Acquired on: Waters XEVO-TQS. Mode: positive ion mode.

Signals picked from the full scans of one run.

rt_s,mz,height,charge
32,252.525,5.5e6,-
41,159.009,5.8e6,-
41,158.881,5.7e6,-
44,368.700,6.0e6,-
44,368.764,4.9e6,-
54,332.087,9.9e7,-
54,332.215,9.4e7,-
54,332.151,9.3e7,-
54,332.279,8.9e7,-
54,332.343,8.7e7,-
54,332.023,8.6e7,-
54,331.959,8.5e7,-
54,331.895,8.2e7,-
54,331.831,7.9e7,-
54,332.407,7.8e7,-
54,332.471,6.3e7,-
54,331.767,5.9e7,-
54,332.535,5.4e7,-
54,331.703,4.8e7,-
54,332.983,2.6e7,-
54,333.175,2.5e7,-
54,175.075,2.3e7,-
54,182.052,2.3e7,-
54,332.855,2.2e7,-
54,332.919,2.2e7,-
54,331.639,2.1e7,-
54,175.011,2.0e7,-
54,175.139,2.0e7,-
54,174.755,2.0e7,-
54,174.947,1.9e7,-
54,181.924,1.8e7,-
54,174.691,1.7e7,-
54,174.819,1.7e7,-
54,306.548,1.6e7,-
54,123.676,1.5e7,-
54,174.883,1.5e7,-
54,123.804,1.5e7,-
54,124.252,1.4e7,-
54,121.820,1.2e7,-
54,98.265,1.1e7,-
54,182.308,1.1e7,-
54,217.064,1.1e7,-
54,184.868,1.1e7,-
54,306.484,1.0e7,-
54,166.178,1.0e7,-
54,122.012,9.9e6,-
54,182.628,9.8e6,-
54,144.095,9.7e6,-
54,181.604,9.7e6,-
54,202.918,9.6e6,-
54,121.756,9.3e6,-
54,122.076,9.0e6,-
54,184.932,9.0e6,-
54,202.790,8.7e6,-
54,185.124,8.4e6,-
54,165.921,8.3e6,-
54,164.705,8.3e6,-
54,58.644,8.1e6,-
54,159.137,7.8e6,-
54,97.561,7.8e6,-
54,165.857,7.7e6,-
54,228.970,7.6e6,-
54,158.369,7.6e6,-
60,118.235,7.6e6,-
70,146.975,8.7e6,-
73,211.047,2.0e7,-
73,210.983,2.0e7,-
73,210.919,1.8e7,-
73,252.077,1.8e7,-
73,251.885,1.7e7,-
73,252.013,1.6e7,-
73,227.946,1.0e7,-
73,227.753,9.4e6,-
73,210.407,7.3e6,-
73,251.437,7.1e6,-
73,212.071,6.5e6,-
73,146.527,6.1e6,-
73,186.980,6.1e6,-
73,186.724,5.3e6,-
76,211.111,1.9e7,-
76,210.791,1.7e7,-
76,144.991,1.6e7,-
76,144.607,1.6e7,-
76,144.735,1.6e7,-
76,145.183,1.4e7,-
76,144.543,1.3e7,-
76,144.479,1.1e7,-
76,146.655,8.0e6,-
76,186.916,7.5e6,-
76,187.108,6.2e6,-
76,202.726,5.7e6,-
76,142.878,5.4e6,-
76,186.788,5.2e6,-
76,309.620,5.2e6,-
79,144.671,1.6e7,-
79,200.486,1.0e7,-
79,228.138,8.1e6,-
79,184.292,5.8e6,-
79,310.196,5.3e6,-
79,202.982,5.1e6,-
